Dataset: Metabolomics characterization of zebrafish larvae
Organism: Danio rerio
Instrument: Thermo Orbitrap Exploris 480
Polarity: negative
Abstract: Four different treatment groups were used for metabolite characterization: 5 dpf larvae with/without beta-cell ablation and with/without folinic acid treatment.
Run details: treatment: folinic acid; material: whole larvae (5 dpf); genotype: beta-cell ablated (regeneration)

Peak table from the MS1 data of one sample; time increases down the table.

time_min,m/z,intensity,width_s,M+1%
5.01,171.066,4.6e5,20,-
5.01,871.560,4.2e5,33,54
5.01,874.560,2.6e5,18,54
5.01,278.090,2.4e5,29,-
5.01,349.098,1.9e5,48,-
5.01,293.176,1.7e5,132,-
5.01,762.577,1.4e5,22,-
5.01,787.511,1.4e5,26,-
5.01,117.028,1.3e5,14,-
5.01,323.062,9.0e4,15,-
5.01,889.579,8.4e4,14,-
5.01,161.017,7.8e4,12,-
5.01,354.048,7.5e4,12,-
5.01,149.995,5.7e4,25,-
5.02,104.025,3.2e5,65,-
5.02,202.066,6.2e4,20,-
5.05,244.175,9.7e4,18,-
5.05,325.064,5.9e4,30,-
5.06,88.004,4.0e5,4,-
5.07,115.040,5.6e4,3,-
5.09,786.508,2.9e5,27,-
5.09,888.575,1.1e5,26,-
5.09,257.206,6.6e4,19,-
5.10,116.929,4.5e5,7,-
5.10,245.114,6.5e4,22,-
5.11,148.062,5.8e4,22,-
5.14,143.039,7.0e4,4,-
5.15,103.015,8.3e4,21,-
5.15,135.024,5.6e4,7,-
5.17,85.004,5.8e5,9,-
5.18,134.047,5.2e5,20,8
5.18,116.929,4.5e5,7,-
5.18,103.004,1.5e5,24,-
5.18,220.065,1.0e5,20,-
5.18,158.046,6.3e4,38,-
5.18,115.040,6.1e4,12,-
5.19,143.039,1.1e5,3,-
5.19,227.104,1.1e5,18,-
5.19,228.062,6.3e4,19,-
5.20,171.008,3.0e5,16,-
5.20,143.046,1.3e5,18,-
5.20,291.099,9.8e4,20,-
5.20,192.990,7.7e4,15,-
5.20,302.057,6.6e4,12,-
5.20,833.544,6.5e4,37,-
5.22,85.004,5.8e5,13,-
5.22,134.895,2.1e5,22,-
5.23,173.005,1.4e5,18,-
5.24,143.033,4.1e5,20,-
5.24,293.052,1.6e5,14,-
5.24,107.054,1.5e5,13,-
5.24,200.019,6.2e4,19,-
5.26,99.030,1.2e5,20,-
5.27,79.030,4.0e5,7,-
5.27,181.072,9.5e4,20,-
5.27,222.044,7.8e4,18,-
5.27,204.022,7.7e4,15,-
5.28,136.028,1.7e5,20,-
5.28,143.039,1.3e5,7,-
5.29,235.046,3.0e5,37,-
5.29,180.013,7.6e4,14,-
5.30,79.030,5.7e5,12,-
5.30,230.065,5.8e4,19,-
5.31,332.058,5.5e4,17,-
5.32,180.034,1.4e5,14,-
5.32,171.043,7.2e4,14,-
5.33,589.176,3.1e5,12,27
5.33,330.061,1.5e5,18,-
5.33,352.043,7.3e4,21,-
5.33,362.072,7.2e4,32,-
5.33,357.080,6.1e4,24,-
5.33,452.105,5.9e4,11,-
5.33,261.061,5.7e4,21,-
5.35,178.072,1.9e5,19,-
5.35,103.043,7.1e4,3,-
5.36,195.087,8.1e4,17,-
5.36,182.075,6.3e4,12,-
5.37,141.989,1.0e5,15,-
5.38,89.007,2.1e5,14,-
5.38,239.079,7.5e4,15,-
5.38,379.101,5.8e4,8,-
5.39,279.039,4.0e5,21,-
5.39,748.568,1.2e5,22,-
5.39,294.063,9.1e4,15,-
5.41,215.073,7.7e4,10,-
5.41,347.110,7.4e4,18,-
5.42,261.128,1.6e5,15,-
5.42,244.066,1.4e5,22,-
5.42,294.106,9.2e4,22,-
5.42,394.100,8.7e4,11,-
5.42,216.053,7.8e4,16,-
5.42,314.208,7.3e4,18,-
5.44,290.063,1.9e5,23,-
5.44,225.063,1.2e5,10,-
5.44,297.092,9.3e4,20,-
5.44,301.096,7.1e4,7,-
5.45,272.056,3.4e5,27,-
5.45,73.030,2.7e5,15,-
5.45,93.021,1.7e5,24,-
5.45,137.987,1.0e5,7,-
5.45,252.063,9.6e4,20,-
5.45,305.070,7.8e4,16,-
5.45,290.071,6.6e4,14,-
5.45,410.095,6.4e4,26,-
5.45,113.989,5.7e4,22,-
5.45,247.045,5.7e4,5,-
5.45,334.056,5.6e4,22,-
5.46,253.083,1.3e5,20,-
5.47,744.566,3.1e5,40,-
5.47,236.050,7.9e4,6,-
5.48,192.053,1.2e5,24,-
5.48,103.015,8.7e4,6,-
5.50,825.547,2.6e5,35,-
5.50,201.058,1.8e5,14,19
5.50,238.065,7.1e4,34,-
5.50,219.087,6.0e4,21,-
5.50,303.083,5.8e4,24,-
5.51,471.149,4.0e5,19,27
5.51,235.060,2.2e5,18,-
5.51,281.036,1.3e5,21,-
5.51,294.038,1.1e5,26,-
5.51,297.059,9.9e4,7,-
5.51,475.170,7.1e4,20,-
5.53,286.068,1.1e5,24,-
5.54,95.025,2.6e5,3,-
5.54,105.044,5.4e4,19,-
5.55,274.053,1.4e5,21,-
5.56,824.544,3.7e5,28,-
5.56,838.560,2.2e5,25,53
5.56,281.051,2.0e5,23,-
5.56,348.092,1.6e5,18,-
5.56,344.118,1.5e5,13,-
5.56,745.569,1.4e5,30,-
5.56,300.092,1.4e5,18,-
5.56,167.013,1.2e5,17,-
5.56,761.581,1.1e5,31,-
5.56,495.147,1.0e5,19,-
5.56,422.114,6.8e4,26,-
5.56,553.152,6.1e4,18,-
5.56,190.044,6.1e4,16,-
5.57,187.042,3.8e5,21,10
5.57,532.174,2.5e5,19,21
5.57,326.111,2.2e5,20,-
5.57,333.094,2.2e5,18,20
5.57,747.565,1.5e5,33,-
5.57,826.554,1.3e5,47,-
5.57,307.067,1.3e5,22,-
5.57,457.134,1.1e5,12,-
5.57,103.015,1.1e5,19,-
5.57,186.046,1.0e5,20,-
5.57,292.060,8.1e4,21,-
5.57,263.041,8.0e4,26,-
5.57,227.202,5.6e4,35,-
5.57,266.089,5.3e4,27,-
5.58,399.128,5.0e5,20,-
5.58,736.492,1.7e5,22,40
5.58,190.052,1.5e5,19,-
5.58,91.031,1.1e5,14,-
5.58,235.109,6.4e4,9,-
5.59,91.029,1.0e5,13,-
5.59,868.570,6.1e4,23,82
5.61,286.127,9.5e4,23,-
5.61,327.114,6.3e4,19,-
5.62,88.004,4.0e5,7,-
5.62,236.091,3.1e5,24,-
5.62,289.068,2.2e5,20,-
5.62,319.097,6.9e4,21,-
5.63,264.074,1.5e5,24,-
5.63,202.066,7.7e4,7,-
5.63,135.042,6.6e4,18,-
5.63,191.045,6.3e4,22,-
5.64,300.193,1.4e5,12,-
5.64,299.075,9.5e4,24,-
5.64,115.021,6.9e4,17,-
5.64,318.082,5.9e4,26,-
5.64,235.987,5.6e4,22,-
5.65,304.067,2.4e5,27,-
5.65,236.058,1.4e5,12,-
5.66,102.010,1.7e5,71,-
5.66,188.951,5.3e4,8,-
5.67,90.028,4.3e5,24,-
5.67,89.028,9.2e4,16,-
5.68,172.044,1.2e5,25,-
5.68,400.131,7.4e4,19,-
5.70,163.039,1.0e5,28,-
5.70,252.074,9.1e4,22,-
5.70,342.050,7.0e4,20,-
5.70,410.134,5.6e4,18,-
5.71,94.013,6.2e4,6,-
5.72,469.134,1.5e5,2,-
5.72,172.958,1.3e5,3,-
5.72,218.068,1.0e5,3,-
5.72,236.104,9.6e4,24,-
5.72,253.050,6.8e4,17,-
5.75,157.012,7.9e4,8,-
5.75,91.031,7.0e4,8,-
5.75,827.559,5.5e4,19,-
5.76,397.116,9.6e4,9,-
5.76,788.523,8.4e4,27,-
5.76,198.019,8.3e4,28,-
